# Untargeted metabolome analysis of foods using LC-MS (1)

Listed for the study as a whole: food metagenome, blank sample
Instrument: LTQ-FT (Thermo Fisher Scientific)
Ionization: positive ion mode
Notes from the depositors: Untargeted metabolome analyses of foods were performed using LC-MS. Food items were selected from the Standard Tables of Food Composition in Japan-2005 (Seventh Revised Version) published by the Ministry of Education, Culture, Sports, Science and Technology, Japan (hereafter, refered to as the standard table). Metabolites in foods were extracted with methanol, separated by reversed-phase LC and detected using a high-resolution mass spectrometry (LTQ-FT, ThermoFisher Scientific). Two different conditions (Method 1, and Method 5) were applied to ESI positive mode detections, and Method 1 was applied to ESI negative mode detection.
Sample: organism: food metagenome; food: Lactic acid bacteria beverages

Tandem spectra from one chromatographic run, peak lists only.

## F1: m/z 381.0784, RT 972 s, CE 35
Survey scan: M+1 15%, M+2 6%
200.9165 = 10, 207.7630 = 6, 218.9598 = 5, 223.1640 = 3, 224.8390 = 3, 249.2134 = 7, 255.0109 = 9, 268.3085 = 5, 275.0714 = 5, 290.8575 = 100, 296.8903 = 3, 305.0790 = 11, 309.1607 = 4, 320.8813 = 14, 334.9692 = 7, 344.3017 = 3, 345.2044 = 10, 363.3173 = 39, 367.0055 = 26

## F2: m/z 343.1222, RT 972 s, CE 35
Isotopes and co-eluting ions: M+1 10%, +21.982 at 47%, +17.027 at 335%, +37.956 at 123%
163.0066 = 3, 180.9566 = 5, 194.9573 = 2, 199.0379 = 3, 200.0050 = 2, 248.7214 = 2, 253.1424 = 7, 281.3141 = 2, 283.1648 = 4, 288.9843 = 8, 293.2314 = 5, 297.0371 = 7, 299.2202 = 2, 306.6786 = 4, 307.2910 = 9, 324.8415 = 100, 325.8555 = 3

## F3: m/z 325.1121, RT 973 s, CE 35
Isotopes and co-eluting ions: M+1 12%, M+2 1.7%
127.0051 = 5, 127.8771 = 3, 144.9720 = 5, 145.8716 = 3, 162.9660 = 8, 163.9057 = 10, 217.9658 = 2, 230.0392 = 4, 236.1528 = 5, 241.9782 = 11, 248.0523 = 3, 254.0608 = 7, 259.8744 = 19, 268.2058 = 2, 269.2960 = 26, 270.0886 = 7, 271.9916 = 22, 289.9673 = 100, 308.0555 = 28, 309.0233 = 2, 313.0700 = 5

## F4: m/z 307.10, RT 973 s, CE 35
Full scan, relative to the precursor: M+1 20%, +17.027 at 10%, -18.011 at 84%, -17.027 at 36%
126.9710 = 8, 144.9763 = 12, 162.8439 = 8, 198.9958 = 3, 204.9688 = 3, 207.2355 = 3, 215.0392 = 4, 216.9541 = 7, 223.2829 = 4, 225.0385 = 7, 228.0766 = 3, 229.0224 = 12, 240.9873 = 9, 242.2180 = 2, 243.1971 = 9, 247.1911 = 3, 252.9395 = 5, 261.0801 = 13, 271.0340 = 29, 289.0309 = 100, 298.2424 = 3

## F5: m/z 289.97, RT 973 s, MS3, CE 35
164.0761 = 14, 188.2698 = 40, 196.0959 = 8, 211.9475 = 13, 254.3362 = 100, 272.1110 = 54

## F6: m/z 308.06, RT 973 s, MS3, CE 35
162.1938 = 9, 166.1329 = 9, 168.1935 = 34, 188.0742 = 17, 195.1330 = 17, 217.7968 = 16, 232.2031 = 10, 244.2314 = 19, 246.2796 = 6, 248.1854 = 23, 260.2299 = 10, 272.0815 = 36, 289.9207 = 100, 290.6122 = 31

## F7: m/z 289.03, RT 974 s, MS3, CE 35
99.0098 = 10, 110.9487 = 8, 127.1073 = 8, 145.0217 = 33, 152.8786 = 7, 157.0784 = 14, 160.9470 = 13, 164.9718 = 12, 175.2499 = 12, 192.9441 = 7, 198.9706 = 9, 211.0865 = 25, 214.8544 = 7, 217.0497 = 9, 221.4934 = 8, 223.0517 = 15, 225.2325 = 8, 226.9220 = 10, 229.0865 = 16, 241.1472 = 10, 243.0190 = 56, 244.4881 = 10, 247.1396 = 45, 253.0037 = 35, 257.1344 = 15, 259.2970 = 25, 260.9751 = 75, 270.9428 = 100

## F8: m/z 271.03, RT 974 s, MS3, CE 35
127.0161 = 33, 151.2774 = 100, 183.2000 = 49, 207.1689 = 57, 209.0095 = 17, 210.9849 = 56, 225.1151 = 43, 227.3828 = 9, 243.1792 = 96, 253.1044 = 23

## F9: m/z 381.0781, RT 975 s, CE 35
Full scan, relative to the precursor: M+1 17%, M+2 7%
201.0815 = 45, 219.0950 = 83, 226.1505 = 3, 232.8541 = 7, 248.0050 = 3, 249.1732 = 6, 291.1092 = 69, 292.8692 = 2, 297.1656 = 3, 299.0744 = 8, 303.0977 = 3, 316.2702 = 5, 316.9506 = 4, 318.1602 = 4, 319.2643 = 3, 321.0844 = 6, 325.2123 = 5, 332.3993 = 10, 334.7419 = 13, 339.1458 = 18, 345.2019 = 14, 352.6920 = 2, 356.2816 = 2, 362.3694 = 31, 363.2987 = 100, 371.3971 = 13

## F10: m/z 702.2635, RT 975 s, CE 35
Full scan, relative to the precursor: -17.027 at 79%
377.9888 = 14, 420.2027 = 10, 454.2773 = 12, 495.2829 = 6, 522.2730 = 100, 540.3112 = 32, 541.6413 = 22, 557.7715 = 13, 604.1367 = 8, 625.8688 = 5

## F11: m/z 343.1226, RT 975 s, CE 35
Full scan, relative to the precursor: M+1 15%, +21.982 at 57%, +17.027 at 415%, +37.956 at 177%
162.9185 = 16, 180.0658 = 2, 199.2297 = 2, 209.1254 = 2, 213.0733 = 2, 253.2633 = 3, 273.1785 = 4, 283.1882 = 6, 287.1723 = 3, 289.1796 = 6, 295.1578 = 3, 297.3676 = 7, 300.3522 = 2, 307.0609 = 12, 308.2714 = 4, 325.0966 = 100, 326.0514 = 6

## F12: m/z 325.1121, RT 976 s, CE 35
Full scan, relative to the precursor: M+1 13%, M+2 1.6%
127.1040 = 5, 128.9132 = 2, 144.8498 = 5, 145.8152 = 7, 162.9142 = 4, 163.8799 = 6, 217.9046 = 4, 223.9995 = 3, 230.1212 = 7, 235.8217 = 2, 248.0156 = 4, 254.0623 = 9, 256.7179 = 2, 260.1274 = 8, 266.0367 = 2, 268.2618 = 19, 269.3011 = 70, 270.2146 = 12, 272.0891 = 20, 289.3312 = 10, 289.9651 = 100, 296.0466 = 4, 298.2817 = 3, 307.2525 = 3, 308.1423 = 27

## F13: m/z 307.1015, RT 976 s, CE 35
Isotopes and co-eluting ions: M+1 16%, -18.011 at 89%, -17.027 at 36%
126.9457 = 5, 144.9914 = 6, 163.0134 = 10, 181.2273 = 3, 199.0690 = 10, 201.1310 = 2, 205.0176 = 3, 206.9579 = 2, 211.0227 = 3, 219.1602 = 3, 226.2527 = 3, 228.9391 = 8, 235.0887 = 3, 240.8307 = 7, 243.0044 = 7, 246.9397 = 5, 253.1406 = 5, 259.0035 = 5, 261.0939 = 9, 270.9874 = 22, 277.1079 = 5, 278.8632 = 5, 288.9867 = 100

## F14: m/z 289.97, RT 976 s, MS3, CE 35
200.8719 = 26, 254.3439 = 42, 272.2203 = 100

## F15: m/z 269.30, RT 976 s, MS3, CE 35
156.8703 = 4, 167.1147 = 7, 212.0007 = 37, 213.1373 = 100, 214.0750 = 2, 253.2342 = 7

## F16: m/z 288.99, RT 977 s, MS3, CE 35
109.0215 = 6, 127.6877 = 4, 140.9087 = 2, 145.1622 = 9, 169.0121 = 9, 173.0814 = 10, 198.8729 = 17, 201.0401 = 5, 203.0887 = 6, 210.8579 = 14, 215.0635 = 12, 217.0817 = 2, 224.9734 = 3, 229.1624 = 5, 230.9912 = 13, 233.0623 = 13, 235.0809 = 3, 241.1138 = 9, 243.0235 = 12, 246.1833 = 4, 253.1340 = 15, 260.8776 = 19, 271.1180 = 100, 285.2604 = 3

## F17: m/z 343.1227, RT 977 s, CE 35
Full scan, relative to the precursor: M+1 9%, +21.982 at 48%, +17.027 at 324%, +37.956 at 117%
162.0810 = 2, 162.9359 = 8, 180.8735 = 5, 253.0532 = 10, 259.0906 = 8, 271.1080 = 10, 276.8345 = 4, 279.2215 = 6, 283.0439 = 3, 288.9932 = 6, 290.0706 = 2, 297.1077 = 9, 301.2698 = 3, 306.8775 = 15, 308.0953 = 4, 311.2384 = 3, 315.2989 = 7, 324.9346 = 100, 325.8875 = 12, 327.3830 = 7

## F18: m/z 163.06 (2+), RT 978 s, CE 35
84.9158 = 3, 96.8398 = 5, 98.8775 = 3, 102.9776 = 5, 114.8597 = 7, 116.8830 = 74, 126.8412 = 10, 134.9111 = 33, 144.9316 = 100

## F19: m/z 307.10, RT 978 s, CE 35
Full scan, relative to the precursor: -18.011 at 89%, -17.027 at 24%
116.9616 = 2, 127.0091 = 3, 144.9345 = 3, 162.9572 = 5, 181.0467 = 3, 198.9890 = 4, 210.9833 = 4, 217.0225 = 4, 219.1942 = 3, 224.9507 = 3, 228.9333 = 8, 230.9460 = 2, 233.0266 = 3, 241.0273 = 8, 243.0175 = 7, 244.9527 = 2, 247.0459 = 6, 252.8541 = 3, 259.1628 = 4, 261.0178 = 11, 265.1341 = 4, 270.9924 = 24, 279.0299 = 7, 289.0161 = 100

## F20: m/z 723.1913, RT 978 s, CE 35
402.8795 = 28, 525.4178 = 33, 534.2578 = 14, 624.2391 = 28, 632.9863 = 98, 676.7483 = 33, 704.1854 = 100

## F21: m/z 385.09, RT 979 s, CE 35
258.8567 = 11, 265.1018 = 6, 277.0510 = 38, 294.9602 = 69, 300.7583 = 3, 306.9577 = 9, 313.1144 = 3, 318.9567 = 4, 325.0452 = 68, 331.0616 = 3, 336.9934 = 7, 349.0908 = 36, 366.9917 = 100

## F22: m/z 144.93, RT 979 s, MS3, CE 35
71.0717 = 2, 83.2030 = 9, 84.9720 = 50, 87.0295 = 5, 96.8897 = 2, 98.9955 = 24, 101.0941 = 4, 108.9942 = 8, 115.0408 = 6, 117.0364 = 8, 126.9489 = 100

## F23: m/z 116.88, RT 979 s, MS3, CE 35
56.8219 = 3, 68.9394 = 21, 70.7679 = 19, 72.9060 = 5, 98.8869 = 100

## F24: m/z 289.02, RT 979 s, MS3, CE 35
112.9046 = 13, 117.0853 = 7, 126.9948 = 6, 128.5023 = 4, 166.7666 = 7, 169.0838 = 6, 177.1111 = 4, 186.2022 = 11, 197.3646 = 11, 202.9121 = 14, 210.9756 = 21, 215.1532 = 7, 219.1284 = 17, 223.0547 = 20, 225.1025 = 20, 226.7451 = 9, 229.1440 = 25, 233.2132 = 22, 240.0862 = 15, 240.9200 = 20, 242.9277 = 39, 245.3195 = 7, 246.1063 = 15, 247.1121 = 18, 252.8059 = 4, 258.5805 = 10, 261.0909 = 51, 271.0591 = 100

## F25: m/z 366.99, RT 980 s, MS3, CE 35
277.1232 = 9, 288.9859 = 8, 300.8889 = 8, 306.9006 = 4, 318.8688 = 7, 331.0618 = 19, 336.8752 = 12, 349.0954 = 100

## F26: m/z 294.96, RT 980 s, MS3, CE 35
143.8014 = 15, 192.5097 = 17, 205.0672 = 24, 213.1875 = 6, 246.9480 = 6, 263.1902 = 4, 264.4950 = 28, 265.2471 = 41, 276.9979 = 100, 286.0771 = 4

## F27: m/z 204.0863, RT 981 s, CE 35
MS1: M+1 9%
84.0061 = 6, 84.9265 = 3, 95.9535 = 13, 96.9641 = 3, 113.9169 = 61, 125.9595 = 42, 126.9490 = 9, 137.9810 = 23, 143.9134 = 60, 145.0260 = 18, 149.9805 = 7, 156.0424 = 20, 162.0295 = 4, 162.8009 = 3, 167.9970 = 100, 174.0663 = 2, 185.9886 = 53, 187.0251 = 10

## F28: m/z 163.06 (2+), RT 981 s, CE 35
84.9165 = 5, 96.9169 = 6, 102.8589 = 7, 114.8525 = 10, 116.8932 = 82, 126.9314 = 11, 134.8759 = 33, 144.8646 = 100

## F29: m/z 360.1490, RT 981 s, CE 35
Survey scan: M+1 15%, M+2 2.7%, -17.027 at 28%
146.0785 = 3, 163.0173 = 3, 221.0708 = 2, 271.1517 = 4, 290.1104 = 10, 301.0542 = 3, 307.8833 = 5, 315.1651 = 5, 320.0185 = 2, 325.1634 = 19, 325.9303 = 100, 332.2317 = 2, 333.2072 = 2, 343.2959 = 38, 344.0585 = 52

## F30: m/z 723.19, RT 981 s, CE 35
316.2089 = 8, 381.1976 = 68, 399.3696 = 81, 441.1857 = 100, 551.4798 = 57, 616.2514 = 69

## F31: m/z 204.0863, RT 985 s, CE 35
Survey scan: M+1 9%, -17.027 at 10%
83.9191 = 5, 84.9692 = 2, 95.9919 = 13, 96.9806 = 3, 113.9144 = 55, 125.9641 = 39, 126.9585 = 8, 137.9261 = 25, 144.0613 = 54, 145.0808 = 11, 149.9986 = 9, 155.9811 = 21, 162.0173 = 5, 167.9974 = 100, 174.0760 = 2, 185.9760 = 48, 187.0580 = 10

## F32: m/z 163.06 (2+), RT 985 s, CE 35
84.9212 = 4, 96.9173 = 6, 98.9606 = 2, 102.7978 = 7, 114.8684 = 10, 116.8742 = 81, 126.8808 = 13, 134.8667 = 33, 144.9325 = 100

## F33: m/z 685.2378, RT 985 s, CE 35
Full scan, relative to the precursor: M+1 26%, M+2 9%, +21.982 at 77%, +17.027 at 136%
325.0826 = 23, 342.8264 = 67, 426.7142 = 8, 433.9042 = 30, 439.2048 = 12, 479.0338 = 13, 513.6157 = 40, 514.3715 = 100, 523.4511 = 4, 561.7034 = 10, 594.3433 = 9, 595.2834 = 17, 648.4050 = 34, 649.0116 = 29, 666.7443 = 88, 670.5151 = 37

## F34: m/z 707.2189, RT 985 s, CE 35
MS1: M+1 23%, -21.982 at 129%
365.2408 = 100, 535.5098 = 15, 592.8741 = 6, 688.4946 = 3

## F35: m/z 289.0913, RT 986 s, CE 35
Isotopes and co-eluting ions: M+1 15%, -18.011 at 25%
116.9102 = 3, 127.0061 = 11, 144.9227 = 20, 162.8925 = 11, 169.0072 = 5, 173.0914 = 3, 182.9175 = 3, 187.0529 = 3, 193.0703 = 4, 195.0156 = 3, 199.0222 = 16, 199.9551 = 4, 200.7982 = 4, 207.9883 = 18, 211.0633 = 8, 217.1402 = 3, 223.0960 = 6, 225.0894 = 8, 229.0786 = 8, 235.0206 = 4, 241.1165 = 5, 243.0553 = 8, 247.1789 = 4, 253.0733 = 26, 259.1020 = 5, 261.2349 = 10, 271.0374 = 100, 280.0247 = 50

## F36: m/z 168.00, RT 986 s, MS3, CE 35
81.2976 = 3, 97.9976 = 5, 108.2071 = 4, 108.9816 = 4, 110.0201 = 100, 122.0087 = 8, 124.0017 = 3, 126.0784 = 95, 126.9282 = 4, 137.9597 = 41, 140.1633 = 6, 150.0340 = 78

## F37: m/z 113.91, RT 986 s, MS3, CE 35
95.9434 = 100

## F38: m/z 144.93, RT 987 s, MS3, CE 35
68.9257 = 3, 70.6002 = 7, 82.9373 = 10, 85.0296 = 35, 86.7980 = 13, 88.7976 = 5, 96.9570 = 4, 98.9996 = 23, 100.7595 = 7, 115.0059 = 8, 126.9357 = 100

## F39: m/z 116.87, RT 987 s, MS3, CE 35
68.8836 = 19, 70.9990 = 12, 98.8755 = 100

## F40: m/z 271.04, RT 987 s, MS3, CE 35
84.9191 = 5, 109.0794 = 7, 126.9392 = 11, 142.6330 = 11, 154.8253 = 7, 162.9958 = 5, 165.1474 = 7, 166.8768 = 6, 170.7868 = 9, 173.0618 = 6, 175.1650 = 7, 177.3566 = 6, 181.1616 = 7, 188.7614 = 8, 193.2555 = 9, 205.1780 = 17, 206.9393 = 6, 210.8961 = 13, 217.1288 = 11, 225.0006 = 14, 226.7697 = 6, 229.3149 = 8, 235.1053 = 26, 241.1640 = 8, 243.0441 = 29, 252.3050 = 5, 252.9839 = 100, 261.9504 = 27

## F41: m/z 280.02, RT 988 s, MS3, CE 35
126.8393 = 3, 144.9132 = 9, 162.9260 = 7, 164.8771 = 3, 198.9944 = 20, 217.0874 = 8, 270.9753 = 100

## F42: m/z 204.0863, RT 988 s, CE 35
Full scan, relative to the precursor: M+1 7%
83.9419 = 4, 84.9363 = 3, 96.0159 = 13, 97.0157 = 2, 113.8511 = 55, 125.9297 = 37, 126.9856 = 8, 138.0203 = 22, 143.8980 = 60, 145.0042 = 18, 150.0310 = 8, 155.9600 = 25, 162.1126 = 4, 167.9483 = 100, 174.0956 = 2, 185.9780 = 61, 187.0176 = 9

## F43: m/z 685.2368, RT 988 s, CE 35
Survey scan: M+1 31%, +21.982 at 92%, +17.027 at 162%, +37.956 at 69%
246.8107 = 9, 257.9156 = 42, 322.2093 = 9, 324.7140 = 37, 341.0237 = 21, 342.9952 = 85, 353.2629 = 23, 437.3591 = 29, 451.0574 = 11, 467.3547 = 20, 468.2422 = 28, 486.7776 = 40, 487.8462 = 14, 504.9742 = 41, 514.1028 = 12, 520.8718 = 18, 595.2348 = 71, 604.4420 = 28, 631.4839 = 19, 666.3118 = 73, 667.1224 = 100, 667.7860 = 16

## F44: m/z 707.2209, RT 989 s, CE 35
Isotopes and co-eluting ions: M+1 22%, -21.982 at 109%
365.3842 = 100, 535.7128 = 12

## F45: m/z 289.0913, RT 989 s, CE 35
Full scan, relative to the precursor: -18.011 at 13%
117.1007 = 4, 126.9403 = 12, 134.9673 = 3, 144.9410 = 12, 172.7951 = 2, 181.1304 = 2, 198.9979 = 7, 201.1807 = 3, 205.1073 = 2, 208.1007 = 9, 210.9147 = 8, 213.0350 = 2, 216.8763 = 2, 222.9896 = 6, 225.1011 = 5, 229.0593 = 10, 234.9896 = 4, 240.9879 = 6, 243.0442 = 9, 247.1138 = 4, 253.0700 = 21, 259.0917 = 5, 260.9901 = 5, 271.1099 = 100, 280.0019 = 49

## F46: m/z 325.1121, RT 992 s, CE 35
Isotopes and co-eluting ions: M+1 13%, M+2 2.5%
126.9986 = 6, 134.9980 = 3, 144.8526 = 10, 162.9543 = 19, 195.0499 = 2, 216.8574 = 4, 229.0118 = 7, 240.9807 = 7, 246.9268 = 6, 253.0152 = 8, 258.0611 = 2, 258.9116 = 18, 268.1825 = 25, 269.2462 = 10, 271.0098 = 30, 289.0684 = 100, 306.9937 = 30

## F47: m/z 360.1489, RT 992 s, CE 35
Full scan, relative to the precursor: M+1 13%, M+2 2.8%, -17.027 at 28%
162.8620 = 4, 179.8374 = 4, 198.1154 = 4, 288.8925 = 14, 306.9568 = 8, 324.4020 = 27, 325.0096 = 94, 342.7672 = 100

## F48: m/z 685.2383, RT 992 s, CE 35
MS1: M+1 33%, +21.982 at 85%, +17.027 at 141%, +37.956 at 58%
342.8437 = 100, 595.4088 = 26, 604.2551 = 56, 665.2189 = 10

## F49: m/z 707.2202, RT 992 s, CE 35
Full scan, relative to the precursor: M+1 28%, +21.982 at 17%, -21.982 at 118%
365.2419 = 100, 535.4525 = 17

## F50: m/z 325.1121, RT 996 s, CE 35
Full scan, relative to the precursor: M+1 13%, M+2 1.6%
126.9955 = 6, 135.0190 = 3, 144.9487 = 9, 162.8441 = 17, 216.9196 = 3, 229.1493 = 7, 241.0579 = 6, 246.9690 = 6, 252.9223 = 8, 258.2910 = 4, 258.9777 = 15, 268.1691 = 41, 269.2422 = 11, 270.9582 = 26, 288.9003 = 100, 306.9945 = 30

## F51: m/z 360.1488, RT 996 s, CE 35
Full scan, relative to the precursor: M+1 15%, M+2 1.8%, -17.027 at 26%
162.9445 = 3, 180.0761 = 4, 198.1108 = 3, 276.7977 = 4, 288.9807 = 12, 306.9174 = 10, 324.1942 = 15, 324.9276 = 100, 342.7675 = 93
